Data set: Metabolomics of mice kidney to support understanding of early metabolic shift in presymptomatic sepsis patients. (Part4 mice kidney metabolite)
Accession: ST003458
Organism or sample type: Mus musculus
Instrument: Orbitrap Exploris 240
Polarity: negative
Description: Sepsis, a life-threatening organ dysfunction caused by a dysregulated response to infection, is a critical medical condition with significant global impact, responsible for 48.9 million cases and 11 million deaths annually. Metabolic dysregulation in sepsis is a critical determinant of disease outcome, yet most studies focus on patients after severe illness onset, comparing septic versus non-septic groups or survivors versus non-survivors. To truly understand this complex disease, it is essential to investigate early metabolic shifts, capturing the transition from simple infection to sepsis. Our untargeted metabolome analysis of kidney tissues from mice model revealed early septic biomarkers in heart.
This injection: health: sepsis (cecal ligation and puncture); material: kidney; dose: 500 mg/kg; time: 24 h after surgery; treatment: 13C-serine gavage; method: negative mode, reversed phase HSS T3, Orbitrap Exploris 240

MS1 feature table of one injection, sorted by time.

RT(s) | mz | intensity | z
450 | 165.979 | 2.1e5 | -
451 | 241.039 | 5.8e4 | -
451 | 435.958 | 1.0e5 | -
451 | 168.103 | 6.2e4 | -
451 | 289.166 | 4.3e4 | -
452 | 655.368 | 6.4e4 | -
452 | 269.085 | 6.1e4 | -
453 | 518.179 | 1.5e5 | -
453 | 185.118 | 1.0e5 | -
453 | 467.182 | 7.1e4 | -
453 | 440.163 | 6.7e4 | -
453 | 294.065 | 6.4e4 | -
453 | 228.161 | 3.1e5 | -
453 | 269.045 | 1.1e5 | -
453 | 188.951 | 1.0e5 | -
453 | 144.962 | 7.2e4 | -
453 | 190.949 | 6.9e4 | -
455 | 417.213 | 1.2e5 | 1
455 | 250.976 | 1.7e5 | -
455 | 345.155 | 1.4e5 | -
455 | 152.035 | 9.9e4 | -
455 | 134.988 | 9.4e4 | -
455 | 287.150 | 7.8e4 | -
457 | 159.103 | 6.1e4 | -
459 | 221.082 | 9.1e4 | -
459 | 125.873 | 2.4e5 | -
459 | 682.401 | 7.2e4 | -
459 | 614.414 | 6.9e4 | -
459 | 631.404 | 6.3e4 | -
460 | 222.950 | 5.5e4 | -
460 | 325.166 | 4.5e4 | -
461 | 431.229 | 2.5e5 | 1
461 | 413.192 | 6.6e4 | -
461 | 373.045 | 1.6e5 | 1
461 | 384.935 | 6.8e4 | -
461 | 403.953 | 5.5e4 | -
461 | 505.049 | 5.2e4 | -
462 | 329.085 | 1.1e5 | -
463 | 415.233 | 5.9e4 | -
463 | 199.134 | 2.2e5 | -
